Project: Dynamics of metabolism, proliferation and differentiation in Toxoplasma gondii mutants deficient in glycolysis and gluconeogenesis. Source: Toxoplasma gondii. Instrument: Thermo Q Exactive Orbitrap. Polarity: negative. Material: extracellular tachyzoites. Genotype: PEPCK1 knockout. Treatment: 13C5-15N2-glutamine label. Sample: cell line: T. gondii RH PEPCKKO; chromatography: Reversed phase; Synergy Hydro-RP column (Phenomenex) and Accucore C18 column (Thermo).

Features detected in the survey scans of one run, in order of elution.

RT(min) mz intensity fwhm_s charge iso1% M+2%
18.22 152.894 1.7e5 41 - - -
18.23 270.829 9.2e4 33 - - -
18.23 306.859 8.5e4 41 - - -
18.23 316.814 7.5e4 37 - - -
18.24 378.858 6.4e4 20 - - -
18.24 384.875 7.2e4 9 - - -
18.24 259.816 1.1e5 48 - - -
18.24 232.935 7.1e4 24 - - -
18.25 209.833 1.3e5 49 - - -
18.25 238.871 1.2e5 53 - - -
18.25 254.844 1.8e5 54 - - -
18.26 185.045 6.2e4 2 - - -
18.27 194.927 1.9e5 22 - - -
18.27 236.759 7.1e4 18 - - -
18.27 241.882 3.2e5 49 - - -
18.27 234.761 1.8e5 60 - - -
18.27 201.802 1.0e5 14 - - -
18.27 256.840 6.8e4 33 - - -
18.28 156.915 1.4e5 51 - - -
18.28 248.847 8.1e4 27 - - -
18.28 400.847 8.1e4 41 - - -
18.29 255.822 2.9e5 50 - - -
18.29 257.819 2.9e5 65 - - -
18.30 278.880 1.2e5 35 - - -
18.31 322.844 6.8e4 31 - - -
18.31 309.870 1.2e5 48 - - -
18.32 232.922 7.8e4 47 - - -
18.32 176.900 9.8e4 61 - - -
18.32 216.918 9.2e4 39 - - -
18.32 154.897 6.5e4 13 - - -
18.33 338.817 6.2e4 32 - - -
18.33 260.873 8.2e4 38 - - -
18.34 322.905 6.0e4 55 - - -
18.36 232.764 2.5e5 67 - - -
18.36 238.891 1.1e5 36 - - -
18.38 291.865 6.0e4 32 - - -
18.38 300.862 9.7e4 29 - - -
18.38 231.854 8.3e4 48 - - -
18.40 154.897 6.8e4 6 - - -
18.40 193.815 6.0e4 6 - - -
18.41 299.841 6.4e4 49 - - -
18.44 244.815 6.3e4 51 - - -
18.55 194.927 1.6e5 13 - - -
18.61 154.897 7.2e4 9 - - -
18.65 112.998 6.4e4 2 - - -
18.76 194.927 1.2e5 3 - - -
18.76 311.169 1.1e5 1 - - -
18.76 164.934 7.9e4 22 - - -
18.79 154.897 6.2e4 10 - - -
18.80 194.927 9.8e4 14 - - -
19.30 311.169 6.6e4 1 - - -
19.32 154.897 6.5e4 32 - - -
19.60 154.897 6.1e4 15 - - -
19.67 171.026 6.1e4 5 - - -
19.88 127.039 3.1e5 7 - - -
